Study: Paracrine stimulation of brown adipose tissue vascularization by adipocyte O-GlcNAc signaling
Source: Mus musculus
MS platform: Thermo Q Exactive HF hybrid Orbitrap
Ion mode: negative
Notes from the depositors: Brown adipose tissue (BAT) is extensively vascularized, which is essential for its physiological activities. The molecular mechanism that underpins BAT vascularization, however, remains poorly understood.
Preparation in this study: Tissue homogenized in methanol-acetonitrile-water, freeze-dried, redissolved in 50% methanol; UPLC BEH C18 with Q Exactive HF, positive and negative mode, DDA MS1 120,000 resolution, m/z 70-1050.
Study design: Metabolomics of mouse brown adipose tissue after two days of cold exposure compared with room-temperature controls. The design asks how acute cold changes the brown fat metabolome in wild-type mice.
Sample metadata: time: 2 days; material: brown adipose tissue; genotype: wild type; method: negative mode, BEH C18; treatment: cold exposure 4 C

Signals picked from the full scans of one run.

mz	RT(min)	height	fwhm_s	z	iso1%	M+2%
145.0507	3.39	1.6e4	4	-	-	-
129.9759	3.40	4.9e4	30	-	-	-
191.9463	3.40	4.6e4	31	-	-	-
175.9687	3.40	1.5e4	31	-	-	-
158.9786	3.41	1.5e5	4	-	-	-
242.9433	3.41	3.3e4	32	-	-	-
330.1492	3.41	2.9e4	3	1	17	-
179.0561	3.41	1.6e4	5	-	-	-
226.9659	3.43	1.9e4	31	-	-	-
685.1365	3.43	6.2e4	3	2	54	-
103.0401	3.45	8.2e4	3	-	-	-
146.9614	3.45	5.6e4	75	-	-	-
163.0402	3.45	1.9e4	7	-	-	-
112.9857	3.47	1.4e5	13	-	-	-
153.0194	3.48	1.8e4	6	-	-	-
158.9786	3.49	1.4e5	6	-	-	-
304.9138	3.49	2.7e4	31	-	-	-
190.0907	3.49	2.0e4	4	-	-	-
121.9441	3.49	1.8e4	26	-	-	-
179.0561	3.49	1.4e4	4	-	-	-
102.9568	3.49	2.2e4	31	-	-	-
385.2092	3.49	1.7e4	4	-	-	-
99.0088	3.49	1.4e4	17	-	-	-
164.9274	3.50	2.5e4	31	-	-	-
1042.2251	3.51	1.4e4	3	1	39	-
520.6071	3.52	3.3e5	3	2	38	-
229.1556	3.52	7.7e4	4	1	13	-
145.0507	3.52	1.8e4	7	-	-	-
728.1546	3.52	1.6e4	7	1	36	-
119.9470	3.52	5.5e4	39	-	-	-
112.9857	3.53	1.4e5	5	-	-	-
216.1240	3.53	1.9e4	7	-	-	-
126.9051	3.54	6.6e4	12	-	-	-
179.0561	3.54	1.5e4	3	-	-	-
284.1613	3.54	4.5e4	6	1	13	-
227.1400	3.55	4.8e4	16	1	12	-
355.1986	3.55	3.2e4	3	1	13	-
418.1942	3.55	1.3e4	2	-	-	-
735.1541	3.56	4.6e4	3	1	25	-
357.0784	3.56	2.6e4	5	2	26	-
183.0047	3.57	1.7e4	4	-	-	-
243.1236	3.57	1.4e4	5	-	-	-
191.0198	3.58	1.8e5	2	-	-	-
201.1132	3.59	6.9e4	5	1	12	-
399.0996	3.59	6.0e4	5	1	15	6
868.1066	3.59	4.2e4	7	1	35	-
562.1307	3.59	3.5e4	4	1	19	-
111.0088	3.59	2.2e4	7	-	-	-
148.0707	3.59	1.4e4	4	-	-	-
75.0087	3.60	1.0e5	16	1	3	-
290.0338	3.60	4.8e4	4	1	10	-
79.2434	3.60	4.4e4	3	-	-	-
309.0582	3.60	2.8e4	4	-	-	-
803.1262	3.60	2.3e4	5	-	-	-
537.1292	3.60	1.8e4	6	2	44	-
179.0561	3.60	1.6e4	10	-	-	-
414.2723	3.60	1.4e4	4	-	-	-
87.1302	3.61	1.5e5	5	-	-	-
116.0717	3.61	9.1e4	10	-	-	-
103.0401	3.61	8.4e4	14	-	-	-
112.9373	3.61	5.4e4	6	-	-	-
196.0400	3.61	3.5e4	6	-	-	-
87.2416	3.61	2.7e4	5	-	-	-
192.0231	3.61	1.3e4	7	-	-	-
87.0087	3.62	3.7e4	10	-	-	-
145.0507	3.62	1.9e4	3	-	-	-
124.0404	3.63	7.0e4	34	-	-	-
852.1294	3.63	2.2e4	6	1	45	-
325.0933	3.63	1.3e4	5	-	-	-
112.9857	3.63	1.1e5	3	-	-	-
101.0244	3.63	9.8e4	29	-	-	-
218.0491	3.63	2.7e4	4	-	-	-
122.0248	3.64	1.3e5	33	-	-	-
88.0404	3.64	3.3e4	24	-	-	-
261.1275	3.64	1.9e4	3	-	-	-
806.1352	3.65	1.4e5	7	1	31	-
193.0506	3.65	2.3e4	5	-	-	-
822.1087	3.65	1.8e4	7	-	-	-
790.1616	3.65	1.4e4	7	-	-	-
308.0986	3.66	1.8e4	10	-	-	-
276.0909	3.66	1.6e4	4	-	-	-
116.9286	3.67	3.6e4	167	-	-	-
426.2357	3.67	2.0e4	3	1	25	-
164.0718	3.68	5.0e4	375	-	-	-
145.0507	3.68	1.8e4	5	-	-	-
206.0822	3.68	5.5e4	5	1	11	-
215.1124	3.69	5.1e4	5	-	-	-
520.6070	3.69	2.0e4	5	-	-	-
158.9786	3.70	1.4e5	5	-	-	-
183.0299	3.70	5.1e4	6	1	8	-
471.2570	3.70	2.1e4	3	1	25	-
456.1477	3.70	1.4e4	4	-	-	-
119.9470	3.72	6.3e4	4	-	-	-
201.1132	3.72	4.8e4	5	1	12	-
99.9258	3.72	2.6e4	16	-	-	-
184.0979	3.73	1.5e4	5	-	-	-
130.9923	3.73	7.3e4	8	-	-	-
130.0874	3.74	1.5e5	28	-	-	-
158.9787	3.74	1.5e5	2	-	-	-
101.0244	3.74	8.8e4	5	-	-	-
124.0404	3.74	6.5e4	7	-	-	-
126.9051	3.74	5.6e4	2	-	-	-
179.0561	3.74	1.5e4	3	-	-	-
103.0401	3.75	7.7e4	4	-	-	-
143.9157	3.75	4.1e4	85	-	-	-
216.1240	3.76	2.2e4	4	-	-	-
336.1866	3.76	1.3e4	4	-	-	-
145.0507	3.77	1.6e4	3	-	-	-
202.1085	3.78	1.2e5	5	1	10	-
126.9051	3.78	5.8e4	3	-	-	-
260.0595	3.80	6.7e4	4	1	10	5
293.1504	3.80	1.7e4	3	-	-	-
332.1615	3.80	1.3e4	4	-	-	-
158.9786	3.81	1.5e5	4	-	-	-
129.9759	3.81	7.1e4	9	-	-	-
145.0507	3.82	1.8e4	3	-	-	-
294.1015	3.82	1.4e4	4	-	-	-
130.9923	3.83	7.9e4	43	-	-	-
103.0401	3.83	7.4e4	4	-	-	-
126.9051	3.84	5.4e4	5	-	-	-
229.1384	3.86	1.6e4	4	-	-	-
315.0906	3.86	1.4e4	4	-	-	-
243.1236	3.87	1.4e4	4	-	-	-
103.0401	3.88	7.2e4	3	-	-	-
226.1196	3.88	6.3e4	5	1	11	-
335.1684	3.88	7.5e4	3	1	10	-
261.1275	3.88	2.0e4	4	-	-	-
145.0507	3.88	1.6e4	4	-	-	-
318.1782	3.89	2.3e4	3	-	-	-
308.1494	3.89	1.7e4	3	-	-	-
458.2617	3.90	6.3e4	2	1	22	-
158.9787	3.91	1.5e5	7	-	-	-
262.0388	3.91	4.9e4	4	1	11	-
455.0971	3.92	1.6e5	4	1	18	4
786.1977	3.92	2.0e4	4	1	31	-
260.0595	3.93	2.3e4	4	-	-	-
145.0507	3.93	1.7e4	6	-	-	-
121.0296	3.93	1.4e5	10	-	-	-
340.1184	3.93	1.2e5	3	1	12	4
75.0087	3.93	9.4e4	22	1	3	-
277.1225	3.93	9.1e4	3	1	10	-
313.0993	3.93	5.3e4	3	1	13	30
159.1028	3.94	2.7e4	4	-	-	-
293.1464	3.95	1.8e4	4	-	-	-
172.0980	3.95	1.8e5	4	-	-	-
330.2034	3.95	3.8e4	3	1	15	-
213.9638	3.95	1.9e4	5	-	-	-
121.0296	3.96	1.9e5	3	1	8	-
103.0401	3.96	7.5e4	5	-	-	-
124.0404	3.96	6.8e4	19	-	-	-
100.9336	3.96	3.4e4	33	-	-	-
437.0866	3.96	3.1e4	4	1	22	-
800.1482	3.96	1.9e4	3	-	-	-
152.0354	3.96	1.3e4	4	-	-	-
218.0821	3.98	1.4e4	4	-	-	-
288.9362	4.00	3.3e4	133	-	-	-
304.9138	4.00	2.8e4	116	-	-	-
145.0871	4.00	8.1e4	4	1	9	-
619.2909	4.01	1.6e4	3	2	53	-
161.0457	4.02	9.5e4	6	-	-	-
119.9470	4.02	7.8e4	26	-	-	-
259.1119	4.02	3.2e4	4	1	16	-
112.9857	4.03	1.8e5	25	-	-	-
101.0244	4.03	9.3e4	8	-	-	-
145.0507	4.03	1.7e4	3	-	-	-
222.0519	4.04	1.9e4	3	-	-	-
182.0460	4.05	1.8e4	4	-	-	-
327.1350	4.05	1.7e4	3	-	-	-
103.0401	4.05	7.8e4	9	-	-	-
236.0927	4.06	8.1e4	3	1	13	-
145.0507	4.06	1.8e4	2	-	-	-
187.0071	4.07	2.1e5	4	1	7	4
271.9844	4.07	2.7e4	4	-	-	-
213.1132	4.08	2.5e4	5	1	11	-
367.1833	4.08	1.7e4	5	-	-	-
112.9857	4.08	1.8e5	4	-	-	-
260.1037	4.08	6.9e4	3	1	14	-
263.1398	4.08	3.1e4	3	1	15	-
177.0718	4.08	3.0e4	3	-	-	-
269.1339	4.08	2.7e4	3	-	-	-
158.9787	4.10	1.6e5	16	-	-	-
161.0457	4.10	9.7e4	7	-	-	-
318.1458	4.10	4.8e4	4	1	19	-
87.0087	4.10	3.6e4	22	-	-	-
257.0753	4.11	3.7e4	3	-	-	-
240.0852	4.11	3.4e4	4	-	-	-
302.0556	4.11	1.5e4	3	-	-	-
130.9837	4.12	3.4e4	263	-	-	-
74.0247	4.12	1.9e4	4	-	-	-
99.0087	4.12	1.3e4	4	-	-	-
157.0871	4.13	3.0e4	24	-	-	-
145.0507	4.13	1.6e4	8	-	-	-
103.0401	4.14	7.2e4	2	-	-	-
687.8527	4.14	1.5e4	3	2	61	-
179.0561	4.15	1.8e4	22	-	-	-
480.6239	4.15	1.4e4	3	-	-	-
101.0244	4.16	8.6e4	3	-	-	-
102.9568	4.16	3.4e4	30	-	-	-
254.1396	4.16	1.9e4	3	-	-	-
99.0087	4.17	1.4e4	4	-	-	-
